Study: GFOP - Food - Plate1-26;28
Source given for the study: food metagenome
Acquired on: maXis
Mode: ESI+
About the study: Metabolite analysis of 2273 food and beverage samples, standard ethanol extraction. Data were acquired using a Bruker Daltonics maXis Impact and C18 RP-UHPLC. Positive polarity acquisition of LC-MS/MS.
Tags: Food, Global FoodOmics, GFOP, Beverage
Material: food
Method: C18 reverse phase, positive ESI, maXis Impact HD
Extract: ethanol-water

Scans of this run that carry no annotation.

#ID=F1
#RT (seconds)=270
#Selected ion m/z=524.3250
M/Z	norm. int.
86.0998	9.2
119.0527	4.5
129.0692	4.3
136.0791	100.0
137.0824	9.8
215.1440	3.3
240.1036	5.8
249.1655	28.2
250.1687	5.0
253.1717	4.3
258.1145	12.6
271.1832	8.3
277.1614	6.7
288.2096	9.2
353.1902	3.6
371.2010	8.2
401.2967	9.8
514.3824	7.7
$$$$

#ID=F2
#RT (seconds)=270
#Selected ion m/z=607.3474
M/Z	norm. int.
70.0690	6.3
133.0644	7.0
136.0791	17.2
155.0855	14.4
183.1537	13.1
185.1694	17.4
213.0921	14.6
213.1650	15.9
217.1388	12.9
230.1188	100.0
231.1215	10.9
245.1341	11.7
252.1401	10.5
337.2313	31.7
338.2340	6.3
365.2268	20.7
399.2116	8.3
594.3368	6.6
$$$$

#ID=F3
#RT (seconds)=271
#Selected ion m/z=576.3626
M/Z	norm. int.
70.0688	12.2
86.0998	27.7
155.0854	22.2
183.1537	31.3
211.1494	16.8
231.1756	38.5
331.2004	13.8
342.2108	37.8
342.7126	14.5
356.2087	17.2
390.7387	52.9
391.2394	25.6
404.7364	100.0
405.2375	48.8
410.2600	18.4
447.2820	24.5
447.7827	13.3
461.2792	18.3
$$$$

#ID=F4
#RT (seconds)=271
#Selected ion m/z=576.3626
M/Z	norm. int.
70.0688	18.2
86.0996	33.5
155.0852	25.1
183.1535	34.1
211.1490	18.2
227.1082	15.8
231.1754	40.0
342.2099	42.5
342.7123	16.8
356.2090	18.0
390.7383	56.0
391.2398	26.0
404.7358	100.0
405.2370	51.6
405.7393	14.4
410.2606	23.3
447.2812	23.8
461.2800	17.5
$$$$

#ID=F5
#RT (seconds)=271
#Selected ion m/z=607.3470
M/Z	norm. int.
70.0688	8.1
133.0643	7.5
136.0788	17.9
155.0851	15.6
183.1534	15.4
185.1693	17.3
213.0921	14.0
213.1643	16.1
217.1384	13.5
230.1189	100.0
231.1218	10.5
245.1338	12.0
252.1400	11.2
261.1294	6.2
337.2310	29.4
338.2342	6.3
365.2273	20.1
399.2113	8.9
$$$$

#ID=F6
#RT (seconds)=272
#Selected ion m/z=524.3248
M/Z	norm. int.
86.0995	17.8
120.0841	14.1
136.0788	100.0
137.0829	10.9
147.0790	5.3
216.1028	7.0
240.1020	7.1
244.0971	5.5
249.1662	26.1
250.1691	5.5
253.1725	9.9
258.1148	14.4
271.1827	8.5
288.2108	8.4
371.2018	8.6
401.2951	8.9
469.2639	6.6
514.3812	8.3
$$$$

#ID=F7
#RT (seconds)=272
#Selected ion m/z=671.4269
M/Z	norm. int.
120.0835	4.1
126.0580	3.2
171.1525	3.4
195.1177	3.9
199.1482	3.6
217.1388	7.7
245.1344	9.6
279.1769	7.2
342.1898	5.2
360.1990	5.9
376.2317	19.0
377.2338	4.5
473.2863	100.0
474.2891	29.6
475.2926	4.7
541.2822	2.2
661.3240	2.3
669.8367	2.5
$$$$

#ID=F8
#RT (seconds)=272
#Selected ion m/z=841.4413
M/Z	norm. int.
136.0791	33.3
187.1127	100.0
215.1083	18.7
240.1030	36.3
242.1557	62.4
243.1402	68.8
258.1129	23.2
260.1655	51.1
371.2017	24.8
372.1844	23.6
389.2139	20.4
469.7505	22.4
483.7489	18.3
604.8174	27.8
669.3464	21.0
734.3917	38.2
734.8927	33.8
735.3931	20.5
$$$$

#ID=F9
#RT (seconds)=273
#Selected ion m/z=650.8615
M/Z	norm. int.
70.0687	6.2
155.0848	11.5
173.1319	21.5
183.1529	11.5
201.1274	37.8
213.0913	11.7
217.1376	8.4
230.1180	100.0
231.1208	11.8
245.1330	8.7
252.1388	9.3
300.1974	26.1
337.2300	32.0
338.2327	6.5
365.2255	22.6
399.2103	7.0
594.3346	14.2
609.3500	9.4
$$$$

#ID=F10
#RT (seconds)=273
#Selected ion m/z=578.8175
M/Z	norm. int.
133.0344	29.1
150.0615	93.0
169.1371	46.3
197.1322	54.7
199.1123	61.7
217.1373	34.4
227.1069	100.0
245.1330	53.7
249.1309	37.6
342.1890	55.9
358.2198	30.2
404.7340	34.2
427.2780	31.4
441.2581	37.4
455.2734	69.4
472.3006	28.5
486.2787	32.0
554.3433	40.3
$$$$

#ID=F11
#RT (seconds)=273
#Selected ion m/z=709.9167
M/Z	norm. int.
86.0993	22.3
101.0736	14.1
120.0835	100.0
129.1051	56.3
216.1388	54.2
226.1234	21.9
245.1905	27.6
297.1997	21.4
315.2079	41.5
354.2201	15.3
369.2548	19.1
425.2593	16.6
428.2941	38.8
524.3277	20.0
525.3409	12.7
574.3741	21.1
624.4188	15.7
679.3871	18.1
$$$$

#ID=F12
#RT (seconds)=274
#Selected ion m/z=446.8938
M/Z	norm. int.
86.0998	24.2
110.0732	9.3
129.1053	14.5
136.0786	60.3
173.1325	72.5
235.1483	9.9
310.1549	19.0
336.1533	12.3
345.6751	10.1
391.6882	18.4
392.1922	12.1
392.6919	10.4
393.1912	11.5
394.2014	40.2
394.7035	16.5
441.2235	100.0
441.7247	44.5
442.2254	17.5
$$$$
